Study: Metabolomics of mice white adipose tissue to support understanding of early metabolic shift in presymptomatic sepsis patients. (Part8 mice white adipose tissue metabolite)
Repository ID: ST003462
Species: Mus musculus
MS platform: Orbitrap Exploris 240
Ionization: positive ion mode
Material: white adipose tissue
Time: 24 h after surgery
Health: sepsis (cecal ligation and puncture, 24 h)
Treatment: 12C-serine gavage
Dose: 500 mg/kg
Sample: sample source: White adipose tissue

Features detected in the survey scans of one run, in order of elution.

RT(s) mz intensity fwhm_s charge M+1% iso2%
777 350.327 6.1e4 7 - - -
777 672.526 1.2e5 7 - - -
777 469.295 7.8e4 4 - - -
777 127.112 7.4e4 36 - - -
777 423.275 6.1e4 4 - - -
777 183.174 5.8e4 5 - - -
778 408.368 1.5e5 12 - - -
778 532.710 8.4e4 11 - - -
778 125.032 7.9e4 103 - - -
778 192.008 7.3e4 3 - - -
778 573.359 7.1e4 7 - - -
778 148.097 7.1e4 14 - - -
778 229.143 6.7e4 8 - - -
778 315.253 6.2e4 18 - - -
779 215.126 7.4e4 13 - - -
779 168.102 6.8e4 26 - - -
779 114.055 5.9e4 5 - - -
779 518.812 8.0e4 64 - - -
779 448.350 6.3e4 11 - - -
779 596.510 5.9e4 8 - - -
780 326.147 8.5e4 26 - - -
780 489.314 8.5e4 12 - - -
780 528.768 8.1e4 110 - - -
780 143.070 7.9e4 95 - - -
780 521.829 7.8e4 3 - - -
780 614.484 7.7e4 10 - - -
780 343.296 6.9e4 14 - - -
780 89.085 6.6e4 25 - - -
780 282.204 6.4e4 24 - - -
780 364.342 5.7e4 5 - - -
781 379.262 1.9e5 7 - - -
781 388.323 1.8e5 7 - - -
781 628.500 1.7e5 7 - - -
781 257.247 1.1e5 12 - - -
781 85.101 1.0e5 38 - - -
781 258.214 7.6e4 32 - - -
781 624.236 7.0e4 20 - - -
781 470.812 6.9e4 62 - - -
781 114.066 6.7e4 12 - - -
781 402.358 6.4e4 8 - - -
781 230.183 6.2e4 17 - - -
781 180.102 5.5e4 5 - - -
781 362.326 6.0e5 6 1 20 -
781 239.237 4.7e5 7 - - -
781 374.307 3.3e5 7 1 23 -
781 121.954 8.2e4 6 - - -
781 291.195 7.9e4 109 - - -
781 103.075 7.9e4 111 - - -
782 357.280 1.3e5 7 - - -
782 393.278 1.1e5 5 - - -
782 373.311 1.0e5 6 - - -
782 397.272 8.7e4 13 - - -
782 199.133 7.5e4 6 - - -
783 353.243 9.5e4 4 - - -
783 300.290 7.7e4 24 - - -
783 113.096 7.2e4 112 - - -
783 67.054 6.9e4 34 - - -
783 652.412 6.7e4 7 - - -
783 584.473 2.5e5 6 1 31 -
783 270.279 1.6e5 7 - - -
783 760.582 1.0e5 18 - - -
783 760.463 7.7e4 23 - - -
783 467.301 7.7e4 19 - - -
783 716.437 6.6e4 11 - - -
783 148.097 6.3e4 11 - - -
783 335.279 5.7e4 3 - - -
784 96.044 7.1e4 7 - - -
784 320.920 6.0e4 7 - - -
785 439.204 8.2e4 6 - - -
785 608.385 6.6e4 5 - - -
785 361.222 5.5e4 7 - - -
785 319.284 5.3e4 5 - - -
785 535.335 9.7e4 28 - - -
785 196.126 7.9e4 5 - - -
785 347.126 7.4e4 3 - - -
785 88.022 6.7e4 18 - - -
785 119.085 6.6e4 9 - - -
785 268.227 6.3e4 13 - - -
786 70.073 7.8e4 6 - - -
786 337.932 5.4e4 7 - - -
787 163.075 8.7e4 24 - - -
787 522.597 6.7e4 19 - - -
787 198.149 6.2e4 10 - - -
787 700.260 6.0e4 4 - - -
787 521.773 5.3e4 4 - - -
787 716.552 8.7e4 6 - - -
787 587.868 8.4e4 24 - - -
787 429.369 8.3e4 5 - - -
787 481.890 7.4e4 11 - - -
787 369.384 6.1e4 5 - - -
787 609.881 5.9e4 6 - - -
787 313.178 5.8e4 5 - - -
787 257.267 5.6e4 7 - - -
788 540.447 2.3e5 7 1 39 -
788 600.698 8.3e4 139 - - -
788 197.117 7.7e4 14 - - -
788 133.960 7.0e4 7 - - -
788 172.170 6.8e4 41 - - -
788 529.331 5.4e4 5 - - -
789 684.203 7.4e4 47 - - -
